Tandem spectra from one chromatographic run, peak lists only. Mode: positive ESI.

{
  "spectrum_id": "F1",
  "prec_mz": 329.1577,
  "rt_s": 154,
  "mzs": [80.0231, 123.0430, 135.0206, 171.0659, 181.0862, 183.0583, 197.0778, 232.0508, 235.1456, 253.1409, 283.0615, 327.1611, 327.1874, 329.1544],
  "intensities": [9, 17, 9, 9, 11, 13, 29, 9, 9, 12, 10, 14, 12, 100]
}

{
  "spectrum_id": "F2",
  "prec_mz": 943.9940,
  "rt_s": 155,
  "mzs": [141.1047, 160.0929, 185.0531, 189.0886, 245.0911, 371.6967, 507.4526, 566.2540, 595.1286, 609.4442, 688.4162, 906.1320, 918.1199, 943.9880],
  "intensities": [22, 20, 21, 19, 25, 20, 20, 17, 18, 22, 20, 21, 20, 100]
}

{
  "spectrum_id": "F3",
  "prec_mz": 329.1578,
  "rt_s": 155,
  "mzs": [128.9920, 163.1117, 181.0802, 191.1069, 195.1066, 197.0795, 231.0173, 251.1285, 257.0662, 297.1784, 304.0779, 327.1342, 327.1831, 329.1594],
  "intensities": [12, 13, 16, 13, 19, 16, 16, 21, 11, 17, 14, 14, 40, 100]
}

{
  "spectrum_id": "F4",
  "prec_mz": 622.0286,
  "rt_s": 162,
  "mzs": [86.0980, 125.9913, 129.1030, 197.0567, 223.0193, 329.1565, 329.9570, 331.9533, 347.6958, 413.9807, 457.1844, 475.9974, 540.0054, 622.0301],
  "intensities": [5, 5, 7, 4, 5, 7, 6, 10, 4, 6, 4, 5, 12, 100]
}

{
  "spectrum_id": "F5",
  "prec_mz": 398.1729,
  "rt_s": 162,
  "mzs": [84.9579, 130.0762, 152.0690, 188.0740, 194.0795, 195.0829, 196.0809, 205.0970, 217.1013, 225.0750, 238.1048, 292.0648, 320.0770, 398.1693],
  "intensities": [14, 16, 79, 35, 65, 32, 16, 100, 14, 18, 15, 17, 15, 23]
}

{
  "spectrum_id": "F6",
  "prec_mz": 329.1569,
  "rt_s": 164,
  "mzs": [85.0277, 118.0629, 185.1113, 190.1280, 195.0991, 215.0809, 223.0235, 237.0778, 255.1176, 267.1690, 291.1339, 318.6541, 327.1729, 329.1584],
  "intensities": [9, 9, 8, 9, 23, 10, 7, 7, 15, 8, 10, 8, 14, 100]
}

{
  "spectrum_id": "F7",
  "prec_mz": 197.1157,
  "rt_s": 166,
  "mzs": [96.0483, 108.0178, 119.9440, 124.0881, 131.9755, 136.0842, 139.1203, 154.1231, 162.0776, 168.1004, 174.0978, 178.0151, 179.1014, 197.1154],
  "intensities": [9, 9, 11, 12, 18, 14, 11, 10, 12, 9, 9, 9, 7, 100]
}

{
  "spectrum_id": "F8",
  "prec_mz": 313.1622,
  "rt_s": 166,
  "mzs": [136.0780, 141.0537, 149.0611, 183.0723, 187.0795, 195.0984, 198.1092, 239.1211, 240.0978, 251.1924, 255.1327, 264.1182, 311.1775, 313.1653],
  "intensities": [9, 7, 12, 7, 8, 10, 8, 13, 8, 11, 11, 9, 22, 100]
}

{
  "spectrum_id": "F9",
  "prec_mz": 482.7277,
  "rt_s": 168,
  "mzs": [86.0947, 110.0721, 128.0348, 190.1057, 203.0706, 268.0904, 270.1205, 283.1060, 287.1828, 307.1248, 324.1473, 399.1895, 462.2507, 482.7310],
  "intensities": [13, 12, 8, 8, 8, 9, 10, 9, 8, 10, 8, 8, 8, 100]
}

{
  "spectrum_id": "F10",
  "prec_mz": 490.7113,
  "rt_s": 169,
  "mzs": [130.0672, 187.0255, 231.0078, 244.1603, 267.1141, 274.1366, 313.1675, 334.1103, 337.2141, 346.0092, 387.9018, 422.6945, 472.2525, 490.7132],
  "intensities": [17, 15, 15, 14, 15, 14, 19, 14, 14, 14, 19, 17, 14, 100]
}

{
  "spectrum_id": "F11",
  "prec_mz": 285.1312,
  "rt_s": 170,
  "mzs": [85.0312, 111.0815, 144.1009, 149.1013, 161.0574, 181.1187, 185.0626, 187.1315, 200.1046, 209.0850, 222.1124, 241.0744, 247.2467, 285.1345],
  "intensities": [7, 8, 7, 8, 7, 9, 8, 7, 13, 7, 8, 8, 7, 100]
}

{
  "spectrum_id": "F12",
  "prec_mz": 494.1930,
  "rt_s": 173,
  "mzs": [146.0623, 252.1024, 253.1006, 255.1137, 273.1215, 287.0542, 299.1040, 300.0983, 313.1161, 315.1264, 347.1627, 476.1841, 477.1866, 494.1976],
  "intensities": [10, 14, 35, 12, 18, 11, 84, 16, 16, 14, 28, 12, 11, 100]
}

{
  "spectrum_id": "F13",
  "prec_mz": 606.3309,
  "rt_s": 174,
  "mzs": [86.0976, 136.0754, 216.0726, 227.0597, 245.0688, 329.1549, 415.1667, 421.1733, 431.7123, 484.2478, 531.7866, 532.2844, 557.5043, 606.3307],
  "intensities": [27, 26, 24, 36, 42, 29, 100, 31, 31, 39, 40, 34, 25, 76]
}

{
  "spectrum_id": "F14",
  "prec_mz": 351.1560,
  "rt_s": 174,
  "mzs": [95.0875, 120.0795, 127.0403, 148.0734, 162.0871, 163.0880, 164.0953, 187.0895, 190.0847, 191.0827, 205.0996, 206.1072, 207.1156, 351.1591],
  "intensities": [13, 26, 14, 34, 16, 21, 19, 18, 17, 27, 47, 16, 34, 100]
}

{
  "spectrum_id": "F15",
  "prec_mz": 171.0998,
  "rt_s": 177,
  "mzs": [78.9979, 88.0130, 100.8848, 107.0845, 120.0173, 126.0910, 130.0421, 131.9308, 140.0497, 148.0699, 148.9756, 150.0138, 160.0589, 171.1008],
  "intensities": [6, 6, 7, 8, 6, 10, 7, 10, 8, 7, 8, 11, 8, 100]
}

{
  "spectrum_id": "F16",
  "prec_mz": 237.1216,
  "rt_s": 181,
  "mzs": [92.0485, 98.0197, 115.0745, 121.0988, 123.0443, 137.0702, 153.0019, 174.0893, 181.1261, 191.1195, 192.1212, 203.1385, 225.1329, 237.1228],
  "intensities": [3, 2, 2, 2, 2, 7, 2, 2, 3, 46, 5, 2, 2, 100]
}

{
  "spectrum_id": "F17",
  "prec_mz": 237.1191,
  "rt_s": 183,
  "mzs": [120.0423, 121.0438, 135.0773, 137.0682, 154.0390, 163.1229, 164.9853, 165.0900, 191.1184, 203.8829, 208.9757, 219.1139, 230.9568, 237.1225],
  "intensities": [6, 7, 6, 12, 6, 7, 10, 8, 58, 8, 7, 9, 6, 100]
}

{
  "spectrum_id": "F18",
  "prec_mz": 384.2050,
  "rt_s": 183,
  "mzs": [80.9489, 166.0883, 180.0950, 191.1344, 210.1148, 223.0769, 237.0278, 256.1078, 279.1270, 325.1033, 327.1385, 342.1154, 347.1880, 384.2062],
  "intensities": [15, 12, 11, 13, 13, 12, 13, 12, 13, 12, 12, 12, 12, 100]
}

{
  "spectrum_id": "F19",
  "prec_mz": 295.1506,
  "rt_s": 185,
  "mzs": [84.0452, 99.0813, 106.9978, 123.0435, 156.1393, 169.0840, 181.0815, 182.9908, 203.1829, 207.1061, 237.1038, 248.1122, 263.2419, 295.1545],
  "intensities": [13, 13, 15, 22, 12, 13, 26, 14, 17, 12, 18, 16, 13, 100]
}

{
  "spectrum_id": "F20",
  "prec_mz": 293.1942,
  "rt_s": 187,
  "mzs": [138.1252, 156.1398, 193.1245, 194.0845, 207.1328, 211.1286, 212.0958, 212.1309, 213.1006, 220.1319, 230.1054, 248.1193, 257.1186, 293.1909],
  "intensities": [18, 49, 31, 34, 33, 81, 87, 20, 21, 72, 100, 54, 33, 64]
}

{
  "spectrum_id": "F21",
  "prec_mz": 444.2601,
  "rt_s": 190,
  "mzs": [110.0715, 123.1180, 159.0613, 160.0647, 173.0785, 201.0574, 216.1237, 217.1275, 230.1421, 231.1387, 263.1234, 273.1233, 441.7868, 444.2601],
  "intensities": [7, 18, 20, 11, 9, 9, 28, 9, 54, 11, 8, 9, 8, 100]
}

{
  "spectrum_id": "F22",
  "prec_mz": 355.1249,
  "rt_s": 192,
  "mzs": [156.1434, 158.0541, 171.1006, 180.1023, 181.0898, 207.1108, 211.0493, 255.1092, 256.2644, 279.1226, 279.1617, 311.1424, 353.1966, 355.1240],
  "intensities": [15, 14, 23, 12, 28, 17, 16, 15, 14, 16, 12, 15, 42, 100]
}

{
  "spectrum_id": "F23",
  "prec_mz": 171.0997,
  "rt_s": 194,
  "mzs": [97.0247, 109.1025, 110.9799, 111.0809, 114.9474, 125.0244, 132.0012, 153.1278, 154.0823, 155.1055, 171.0997],
  "intensities": [6, 11, 6, 6, 5, 3, 6, 4, 9, 12, 100]
}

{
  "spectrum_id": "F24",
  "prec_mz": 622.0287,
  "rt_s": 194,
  "mzs": [166.0876, 204.9771, 227.9265, 228.9095, 243.9390, 245.9345, 274.9380, 285.9528, 290.9251, 329.9609, 331.9513, 393.9718, 540.0047, 622.0304],
  "intensities": [4, 3, 4, 6, 4, 6, 4, 5, 6, 4, 4, 6, 13, 100]
}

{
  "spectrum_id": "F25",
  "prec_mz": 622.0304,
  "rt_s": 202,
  "mzs": [125.9926, 211.0684, 245.9354, 267.9402, 270.0007, 272.1084, 377.1389, 465.1892, 477.9810, 539.9981, 558.0119, 619.4892, 620.2858, 622.0328],
  "intensities": [6, 5, 5, 7, 4, 5, 4, 6, 5, 11, 4, 4, 5, 100]
}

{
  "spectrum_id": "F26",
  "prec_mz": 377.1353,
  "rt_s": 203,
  "mzs": [119.0743, 136.0751, 163.0868, 191.0739, 207.0911, 214.0794, 216.1169, 217.1009, 299.1010, 317.1123, 324.2204, 359.1353, 375.2460, 377.1375],
  "intensities": [13, 15, 13, 13, 9, 9, 13, 14, 15, 39, 12, 10, 11, 100]
}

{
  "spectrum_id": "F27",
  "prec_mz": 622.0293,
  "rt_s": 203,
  "mzs": [133.0657, 247.9414, 267.9346, 269.1301, 274.9353, 285.9529, 329.9519, 349.9647, 367.1735, 369.9620, 381.1949, 477.9836, 540.0056, 622.0282],
  "intensities": [3, 6, 7, 5, 6, 5, 5, 5, 4, 3, 5, 3, 11, 100]
}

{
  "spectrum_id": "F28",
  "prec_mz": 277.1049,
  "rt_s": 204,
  "mzs": [79.0533, 97.0658, 115.9577, 129.0678, 179.0401, 187.0069, 187.0743, 199.9535, 232.1667, 250.9813, 258.0776, 265.9079, 273.0065, 277.1042],
  "intensities": [4, 5, 4, 3, 5, 4, 5, 4, 7, 4, 3, 5, 4, 100]
}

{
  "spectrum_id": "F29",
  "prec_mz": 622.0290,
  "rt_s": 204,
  "mzs": [225.9283, 252.9330, 267.9445, 285.9533, 311.2047, 333.1465, 334.1541, 355.1237, 393.9791, 411.9746, 477.9871, 540.0082, 558.0229, 622.0297],
  "intensities": [4, 5, 5, 5, 4, 9, 6, 16, 4, 5, 6, 11, 5, 100]
}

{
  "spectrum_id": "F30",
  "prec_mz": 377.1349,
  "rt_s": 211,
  "mzs": [136.0775, 178.1065, 188.0667, 199.0838, 205.0957, 206.1071, 211.0952, 217.1012, 259.1106, 299.1044, 317.1151, 341.1082, 359.1296, 377.1359],
  "intensities": [12, 6, 5, 7, 7, 22, 5, 5, 12, 13, 30, 8, 7, 100]
}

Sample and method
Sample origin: Homo sapiens
Instrument: maXis 4G
Preparation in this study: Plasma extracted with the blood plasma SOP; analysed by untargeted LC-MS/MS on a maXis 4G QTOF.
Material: blood plasma
Clinical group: healthy
Project: Nobel twin study blood plasma
Accession: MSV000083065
